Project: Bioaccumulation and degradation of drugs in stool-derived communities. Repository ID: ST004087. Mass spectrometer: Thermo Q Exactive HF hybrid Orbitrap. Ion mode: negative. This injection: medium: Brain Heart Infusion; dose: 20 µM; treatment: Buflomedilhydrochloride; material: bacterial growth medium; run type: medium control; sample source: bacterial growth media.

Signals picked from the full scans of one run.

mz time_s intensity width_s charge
391.147 178 2.1e5 2 -
332.032 178 2.1e5 2 -
367.136 178 2.0e5 3 -
135.029 178 1.9e5 3 -
474.257 178 1.8e5 3 -
531.279 178 1.6e5 3 -
408.199 178 1.5e5 2 -
378.152 178 1.5e5 2 -
160.061 178 1.4e5 2 -
147.049 178 1.4e5 3 -
349.136 178 1.3e5 2 -
211.083 178 9.2e5 3 1
388.147 178 7.8e5 2 1
287.173 178 5.7e5 2 -
337.125 178 5.6e5 3 -
406.220 178 5.4e5 2 -
460.224 178 4.7e5 2 -
361.137 178 4.3e5 3 -
359.194 178 3.6e5 3 -
347.121 178 3.3e5 4 -
248.089 178 3.0e5 2 -
492.294 178 2.8e5 2 -
245.089 178 2.8e5 2 -
485.201 178 2.8e5 5 -
382.173 178 2.7e5 3 -
326.147 178 2.4e5 3 -
444.174 178 2.3e5 3 -
388.220 178 2.2e5 2 -
340.163 178 2.2e5 2 -
420.235 178 2.1e5 2 -
162.040 178 2.0e5 3 -
359.050 178 2.0e5 3 -
377.132 178 1.7e5 3 -
403.147 178 1.7e5 3 -
220.082 178 1.5e5 4 -
226.096 178 1.4e5 2 -
419.142 178 1.4e5 2 -
244.141 179 1.4e6 2 -
283.105 179 1.4e6 2 1
348.105 179 7.5e5 3 1
497.102 179 4.3e5 2 -
365.120 179 4.2e5 2 -
357.104 179 2.7e5 2 -
314.112 179 2.5e5 2 -
317.183 179 2.4e5 3 -
395.131 179 2.3e5 3 -
390.116 179 2.2e5 2 -
174.077 179 1.9e5 14 -
318.094 179 1.8e5 3 -
479.200 179 1.6e5 2 -
314.055 179 1.6e5 2 -
282.121 179 1.0e6 3 1
491.164 179 9.1e5 3 1
519.158 179 3.2e5 2 -
242.078 179 2.7e5 3 -
417.103 179 2.2e5 2 -
306.094 179 1.6e5 2 -
312.131 179 1.5e5 3 -
412.113 179 1.4e5 5 -
358.066 179 1.3e5 2 -
245.126 180 9.0e5 2 -
229.046 180 3.9e5 3 -
462.185 180 3.3e5 3 -
532.238 180 2.7e5 3 1
520.750 180 2.1e5 2 2
383.059 180 1.6e5 10 -
274.152 180 5.9e5 2 -
201.051 180 5.6e5 3 -
317.147 180 4.1e5 3 -
345.178 180 4.1e5 3 1
404.143 180 3.4e5 2 -
660.809 180 2.6e5 4 2
344.123 180 1.8e5 2 -
490.179 180 1.7e5 3 -
386.277 180 1.6e5 5 -
704.239 180 1.4e5 2 -
230.126 181 6.8e5 2 -
374.132 181 3.6e5 3 -
521.739 181 2.8e5 3 2
217.119 181 2.6e5 4 -
304.526 181 2.2e5 2 -
336.042 181 1.4e5 3 -
610.060 181 1.4e5 2 -
302.147 181 6.8e5 3 1
294.083 181 6.6e5 5 1
78.958 181 6.3e5 4 -
324.529 181 5.1e5 2 -
268.105 181 3.5e5 3 -
361.045 181 2.9e5 2 -
303.167 181 2.7e5 2 -
161.093 181 2.6e5 2 -
473.092 181 1.8e5 3 -
228.063 181 1.6e5 2 -
414.284 181 1.4e5 3 -
222.077 181 1.4e5 12 -
487.211 181 1.3e5 3 2
335.157 181 6.3e5 3 1
269.089 181 5.7e5 3 1
273.157 181 4.7e5 3 1
652.343 181 1.9e5 3 1
